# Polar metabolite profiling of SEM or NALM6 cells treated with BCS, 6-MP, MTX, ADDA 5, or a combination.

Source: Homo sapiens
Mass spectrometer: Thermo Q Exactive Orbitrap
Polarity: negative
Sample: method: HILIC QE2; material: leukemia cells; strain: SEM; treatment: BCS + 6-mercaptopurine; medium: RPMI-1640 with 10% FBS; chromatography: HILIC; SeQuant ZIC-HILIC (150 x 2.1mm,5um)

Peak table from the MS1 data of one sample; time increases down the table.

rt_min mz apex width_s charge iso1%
5.01 82.996 2.0e6 9 - -
5.01 286.971 1.1e6 4 - -
5.03 173.027 1.5e6 6 - -
5.03 260.095 1.0e6 9 - -
5.05 138.943 1.5e6 16 - -
5.08 274.000 2.6e6 6 - -
5.08 241.974 2.4e6 11 - -
5.08 410.960 2.4e6 3 - -
5.08 178.993 2.1e6 9 - -
5.08 233.977 1.7e6 3 - -
5.08 230.003 1.2e6 6 - -
5.10 307.129 2.5e6 6 - -
5.10 207.983 2.2e6 13 - -
5.10 108.004 1.8e6 9 - -
5.10 275.012 1.8e6 7 - -
5.10 76.748 1.8e6 17 - -
5.10 259.964 1.4e6 16 - -
5.10 201.997 1.4e6 6 - -
5.10 302.015 1.1e6 9 - -
5.10 244.007 1.0e6 3 - -
5.12 258.969 1.5e6 7 - -
5.12 258.874 1.2e6 7 - -
5.12 246.969 7.1e5 6 - -
5.13 164.019 2.2e6 9 - -
5.13 139.031 1.7e6 23 - -
5.13 263.992 1.5e6 4 - -
5.15 138.970 2.1e6 25 - -
5.15 217.982 1.2e6 16 - -
5.15 260.089 1.0e6 6 - -
5.17 335.016 2.2e6 10 - -
5.17 215.988 2.6e6 16 - -
5.17 200.984 2.0e6 7 - -
5.17 233.977 2.0e6 4 - -
5.17 259.870 1.2e6 13 - -
5.17 229.893 8.1e5 8 - -
5.20 147.016 2.0e6 9 - -
5.20 272.002 1.1e6 6 - -
5.22 394.916 1.4e6 10 - -
5.25 307.127 1.8e6 13 - -
5.27 306.971 2.7e6 6 - -
5.27 394.924 2.5e6 10 - -
5.27 395.016 1.9e6 7 - -
5.27 396.175 8.5e5 4 - -
5.27 164.019 2.6e6 7 - -
5.27 306.840 1.8e6 12 - -
5.29 277.996 1.5e6 6 - -
5.31 255.235 6.4e5 14 - -
5.32 274.000 1.2e6 5 - -
5.34 257.943 1.2e6 8 - -
5.34 87.996 2.8e6 6 - -
5.34 207.983 2.8e6 17 - -
5.34 258.012 2.6e6 14 - -
5.34 138.982 2.6e6 7 - -
5.34 108.005 2.3e6 9 - -
5.34 258.024 2.2e6 6 - -
5.34 310.977 2.0e6 29 - -
5.34 176.019 1.9e6 6 - -
5.34 151.995 1.7e6 19 - -
5.34 218.991 1.7e6 7 - -
5.34 156.997 1.3e6 6 - -
5.34 263.972 1.1e6 9 - -
5.34 190.988 1.1e6 7 - -
5.34 396.180 1.0e6 6 - -
5.37 229.016 2.8e6 7 - -
5.37 200.984 2.2e6 6 - -
5.37 262.983 2.1e6 9 - -
5.37 259.963 1.7e6 19 - -
5.39 306.971 2.6e6 4 - -
5.39 154.997 2.5e6 29 - -
5.39 198.015 2.5e6 9 - -
5.39 229.999 1.9e6 10 - -
5.39 305.979 1.8e6 13 - -
5.39 259.966 1.8e6 13 - -
5.39 147.031 1.7e6 7 - -
5.39 88.107 1.4e6 7 - -
5.39 260.095 1.3e6 20 - -
5.39 244.007 1.1e6 4 - -
5.39 260.090 1.1e6 9 - -
5.41 261.221 8.4e5 6 - -
5.42 261.990 2.3e6 9 - -
5.42 153.948 1.6e6 10 - -
5.42 202.996 1.5e6 6 - -
5.44 257.939 2.7e6 8 - -
5.44 246.969 1.2e6 10 - -
5.44 201.006 1.1e6 9 - -
5.46 242.005 1.4e6 5 - -
5.49 200.014 2.8e6 58 - -
5.51 88.107 1.8e6 10 - -
5.51 257.935 1.6e6 4 - -
5.54 152.986 2.5e6 10 - -
5.56 246.969 1.0e6 4 - -
5.58 243.985 2.9e6 4 - -
5.58 108.005 2.0e6 19 - -
5.58 176.018 1.9e6 9 - -
5.58 309.993 1.7e6 38 - -
5.58 147.016 1.6e6 6 - -
5.61 153.989 2.2e6 12 - -
5.61 215.988 2.1e6 9 - -
5.61 230.996 1.6e6 7 - -
5.61 139.030 1.4e6 17 - -
5.61 154.982 1.4e6 22 - -
5.61 288.974 1.2e6 4 - -
5.63 335.016 2.2e6 12 - -
5.63 426.938 1.6e6 4 - -
5.63 258.029 1.4e6 7 - -
5.63 260.969 2.6e6 6 - -
5.63 205.975 2.5e6 16 - -
5.63 307.127 2.3e6 16 - -
5.63 229.999 2.2e6 9 - -
5.63 200.984 2.1e6 17 - -
5.63 151.995 2.0e6 16 - -
5.63 164.019 2.0e6 10 - -
5.63 247.977 1.9e6 7 - -
5.63 257.951 1.5e6 9 - -
5.63 242.005 1.3e6 10 - -
5.65 229.975 1.8e6 9 - -
5.65 396.934 1.4e6 5 - -
5.66 124.988 2.2e6 19 - -
5.68 257.939 9.1e5 5 - -
5.68 138.943 1.6e6 14 - -
5.68 352.981 1.3e6 7 - -
5.68 184.962 1.3e6 14 - -
5.68 263.972 7.1e5 7 - -
5.70 258.021 1.2e6 9 - -
5.70 258.186 5.0e5 6 - -
5.70 138.970 1.9e6 7 - -
5.70 82.996 1.6e6 9 - -
5.70 198.987 1.5e6 6 - -
5.70 289.983 1.3e6 10 - -
5.70 258.873 1.2e6 9 - -
5.75 259.966 2.1e6 7 - -
5.75 395.008 2.5e6 19 - -
5.75 257.955 2.4e6 8 - -
5.75 262.983 2.3e6 4 - -
5.75 152.985 1.9e6 6 - -
5.75 263.972 1.3e6 6 - -
5.75 395.757 9.0e5 13 - -
5.78 394.915 1.4e6 9 - -
5.78 381.981 1.1e6 4 - -
5.78 258.025 8.7e5 10 - -
5.78 146.008 8.5e5 7 - -
5.80 215.988 1.8e6 7 - -
5.80 152.986 1.5e6 7 - -
5.80 230.009 9.8e5 11 - -
5.83 214.996 2.2e6 9 - -
5.83 173.008 2.1e6 22 - -
5.83 176.985 1.6e6 4 - -
5.83 164.019 1.5e6 6 - -
5.83 207.983 1.4e6 6 - -
5.83 189.980 1.4e6 6 - -
5.83 243.985 1.4e6 3 - -
5.83 200.984 1.3e6 9 - -
5.83 157.012 9.7e5 6 - -
5.83 396.934 9.1e5 8 - -
5.83 153.948 9.0e5 9 - -
5.83 305.979 8.5e5 4 - -
5.83 426.955 7.5e5 6 - -
5.83 259.868 4.2e5 4 - -
5.84 291.974 9.1e5 4 - -
5.84 229.896 5.2e5 3 - -
5.85 394.759 2.7e6 6 - -
5.85 198.015 2.6e6 9 - -
5.85 274.000 2.4e6 10 - -
5.85 258.007 1.3e6 5 - -
5.85 233.977 1.2e6 4 - -
5.85 306.845 1.2e6 10 - -
5.85 307.131 1.1e6 3 - -
5.85 257.951 1.0e6 5 - -
5.85 270.042 7.0e5 9 - -
5.85 259.964 6.1e5 6 - -
5.85 260.091 5.5e5 3 - -
5.85 227.011 4.4e5 4 - -
5.87 258.087 1.2e6 6 - -
5.87 475.003 9.9e5 6 - -
5.87 213.983 2.6e6 7 - -
5.87 130.042 1.5e6 4 - -
5.87 395.014 1.1e6 8 - -
5.87 145.053 9.6e5 4 - -
5.87 120.058 9.5e5 10 - -
5.87 118.042 8.1e5 7 - -
5.87 395.045 5.5e5 8 - -
5.89 335.016 2.6e6 11 - -
5.89 416.948 4.3e5 9 - -
5.90 167.006 2.6e6 16 - -
5.90 182.010 2.5e6 23 - -
5.90 395.179 2.3e6 3 - -
5.90 367.006 2.1e6 9 - -
5.90 379.978 2.0e6 3 - -
5.90 426.937 1.7e6 7 - -
5.90 380.986 1.6e6 6 - -
5.90 217.021 1.4e6 10 - -
5.90 132.058 1.1e6 10 - -
5.90 382.966 1.0e6 10 - -
5.90 199.992 9.2e5 10 - -
5.90 255.233 8.6e5 7 - -
5.90 395.760 6.5e5 5 - -
5.90 121.042 6.2e5 9 - -
5.90 137.037 6.2e5 12 - -
5.90 309.993 6.2e5 7 - -
5.90 245.039 4.9e5 16 - -
5.90 310.985 4.6e5 6 - -
5.92 164.990 2.7e6 19 - -
5.92 137.106 2.7e6 13 - -
5.92 123.016 1.7e6 15 - -
5.92 258.012 7.2e5 3 - -
5.92 140.991 4.1e5 6 - -
5.95 351.979 1.5e6 4 - -
5.95 587.996 1.1e6 6 - -
5.95 154.016 7.4e5 16 - -
5.95 245.030 5.3e5 6 - -
5.95 396.178 4.4e5 6 - -
5.95 337.013 3.7e5 5 - -
5.95 368.009 3.0e5 9 - -
5.97 80.965 2.7e6 7 - -
5.97 272.002 1.9e6 3 - -
5.99 283.264 3.6e5 10 - -
5.99 277.944 2.5e6 3 - -
5.99 257.963 1.5e6 3 - -
5.99 228.979 1.3e6 4 - -
5.99 257.869 1.1e6 4 - -
5.99 321.001 7.0e5 3 - -
5.99 151.995 6.2e5 10 - -
5.99 257.955 3.5e5 3 - -
5.99 247.977 3.1e5 3 - -
6.02 380.986 2.3e6 3 - -
6.02 212.076 8.5e5 16 - -
6.02 394.765 5.3e5 3 - -
6.02 161.037 4.5e5 4 - -
6.04 269.039 2.3e6 6 - -
6.04 379.979 2.0e6 5 - -
6.04 395.170 1.5e6 5 - -
6.04 394.754 1.4e6 3 - -
6.04 378.970 6.8e5 10 - -
6.04 128.037 5.5e5 9 - -
6.04 259.970 3.7e5 10 - -
6.04 200.998 3.1e5 6 - -
6.04 226.019 2.5e5 6 - -
6.04 291.008 2.3e5 9 - -
6.09 260.988 2.8e6 6 - -
6.11 641.945 1.1e6 9 - -
6.11 381.989 2.3e5 4 - -
6.11 368.010 2.2e5 11 - -
6.12 258.004 3.1e5 7 - -
6.12 198.002 2.4e5 7 - -
6.12 225.997 2.2e5 12 - -
6.12 365.975 1.9e5 9 - -
6.14 257.959 3.2e5 7 - -
6.14 257.955 1.9e5 5 - -
6.14 261.981 2.4e6 11 - -
6.14 233.982 1.8e6 10 1 12
6.14 242.982 1.7e6 11 - -
6.14 257.970 1.3e6 5 - -
6.14 245.981 1.2e6 10 - -
6.14 120.058 6.4e5 12 - -
6.14 258.000 6.3e5 11 - -
6.14 175.011 6.2e5 9 - -
6.14 130.042 6.2e5 10 - -
6.14 121.053 5.5e5 19 - -
6.14 257.963 5.0e5 12 - -
6.14 134.008 4.4e5 9 - -
6.14 247.977 2.8e5 3 - -
6.17 112.989 1.3e6 4 - -
6.17 233.030 5.2e5 4 - -
6.17 107.992 4.6e5 16 - -
6.19 586.993 2.9e6 7 1 22
6.19 390.037 2.7e6 5 - -
6.19 379.978 1.8e6 7 - -
6.19 98.743 1.6e6 7 - -
6.19 594.978 1.2e6 6 - -
6.19 246.024 1.1e6 3 - -
6.19 373.022 9.4e5 3 - -
6.19 321.985 7.9e5 8 - -
6.19 152.986 7.0e5 6 - -
6.19 245.030 6.8e5 3 - -
6.19 154.998 6.6e5 6 - -
6.19 382.966 5.7e5 6 - -
6.19 199.023 4.7e5 7 - -
6.19 261.948 4.7e5 5 - -
6.19 243.990 4.5e5 11 - -
6.19 76.748 4.2e5 6 - -
6.19 183.988 3.9e5 15 - -
6.19 289.037 3.6e5 6 - -
6.19 363.037 3.4e5 4 - -
6.19 123.010 3.4e5 9 - -
6.19 244.008 2.9e5 9 - -
6.19 316.040 2.8e5 9 - -
6.19 288.975 2.8e5 7 - -
6.19 279.939 2.7e5 18 - -
6.19 427.939 2.6e5 9 - -
6.19 258.008 2.5e5 9 - -
6.19 286.919 2.3e5 4 - -
6.19 94.995 2.2e5 6 - -
6.19 199.991 2.2e5 18 - -
6.19 247.967 2.1e5 7 - -
6.21 274.000 2.4e6 10 - -
6.21 121.001 1.9e6 9 - -
6.21 154.964 1.2e6 9 - -
6.21 812.923 1.2e6 6 - -
6.21 123.016 1.1e6 10 - -
6.21 201.993 1.0e6 9 - -
6.21 395.169 9.6e5 3 - -
6.21 217.987 9.5e5 10 - -
6.21 394.755 9.4e5 7 - -
6.21 132.058 8.1e5 20 - -
6.21 216.979 8.1e5 10 - -
6.21 182.996 7.8e5 13 - -
6.21 126.987 7.8e5 9 - -
6.21 175.026 7.7e5 13 - -
6.21 398.956 7.7e5 12 - -
6.21 154.982 6.2e5 9 - -
6.21 257.871 6.1e5 7 - -
6.21 124.990 6.1e5 7 - -
6.21 204.979 5.9e5 10 - -
6.21 212.076 5.4e5 18 - -
6.21 188.985 4.9e5 4 - -
6.21 170.021 4.9e5 9 - -
6.21 416.947 4.9e5 7 - -
6.21 162.003 4.6e5 10 - -
6.21 171.069 4.1e5 7 - -
6.21 203.083 3.7e5 9 - -
6.21 185.988 3.7e5 7 - -
6.21 201.002 3.7e5 10 - -
6.21 150.003 3.6e5 10 - -
6.21 151.995 3.5e5 13 - -
6.21 214.987 3.4e5 12 - -
6.21 123.988 3.4e5 7 - -
6.21 214.996 3.3e5 10 - -
6.21 275.996 3.3e5 12 - -
6.21 167.989 3.1e5 7 - -
6.21 146.074 3.0e5 7 - -
6.21 177.980 3.0e5 6 - -
6.21 121.042 2.9e5 15 - -
6.21 214.120 2.8e5 7 - -
6.21 246.985 2.6e5 9 - -
6.21 125.004 2.5e5 7 - -
6.21 200.998 2.5e5 12 - -
6.21 144.058 2.4e5 7 - -
6.21 212.018 2.3e5 10 - -
6.21 142.016 2.1e5 10 - -
6.21 428.932 2.1e5 12 - -
6.24 230.010 6.7e5 12 - -
6.24 345.028 2.3e5 4 - -
6.24 146.037 2.2e5 16 - -
6.24 123.996 2.1e5 12 - -
6.24 241.021 2.0e5 12 - -
6.24 306.957 2.0e5 4 - -
6.24 395.183 1.9e5 4 - -
6.26 165.998 4.2e5 13 - -
6.26 137.037 4.0e5 18 - -
6.29 145.016 2.8e6 7 - -
6.29 71.014 2.1e6 6 - -
6.29 101.025 1.5e6 4 - -
6.29 83.025 1.1e6 6 - -
6.29 208.987 9.1e5 4 - -
6.29 135.031 8.2e5 13 - -
6.29 128.037 6.5e5 7 - -
6.29 153.993 6.1e5 7 - -
6.29 154.059 6.1e5 6 - -
6.29 91.030 5.7e5 6 - -
6.29 115.005 5.5e5 7 - -
6.29 75.009 4.8e5 6 - -
6.29 105.020 4.4e5 6 - -
6.29 130.016 4.2e5 6 - -
6.29 110.026 3.6e5 10 - -
6.29 88.988 3.6e5 6 - -
6.29 178.993 3.3e5 12 - -
6.29 184.962 3.3e5 7 - -
6.29 210.983 3.2e5 6 - -
6.29 121.031 3.2e5 6 - -
6.29 95.025 2.7e5 6 - -
6.29 81.046 2.5e5 6 - -
6.29 86.025 2.5e5 6 - -
6.29 96.009 2.3e5 6 - -
6.29 114.021 2.1e5 6 - -
6.29 125.037 2.0e5 6 - -
6.29 92.025 1.9e5 6 - -
6.31 272.002 2.6e6 6 - -
6.31 106.042 2.0e6 6 - -
6.31 347.026 1.8e6 8 1 16
6.31 109.042 1.5e6 7 - -
6.31 226.997 1.3e6 6 - -
6.31 383.047 1.2e6 3 - -
6.31 154.016 7.1e5 15 - -
6.31 107.037 5.6e5 6 - -
6.31 127.005 5.0e5 13 - -
6.31 229.977 4.2e5 10 - -
6.31 124.053 3.9e5 6 - -
6.31 228.994 3.5e5 5 - -
6.31 364.052 3.3e5 7 - -
6.31 152.037 2.7e5 15 - -
6.31 401.058 2.4e5 6 - -
6.31 82.041 2.2e5 6 - -
6.31 381.989 2.0e5 12 - -
6.31 168.014 1.9e5 7 - -
6.31 105.047 1.9e5 6 - -
6.33 641.946 1.6e6 6 1 27
6.33 625.951 1.6e6 6 1 18
6.33 410.960 1.0e6 6 - -
6.33 261.966 6.2e5 6 - -
6.33 366.971 3.4e5 7 - -
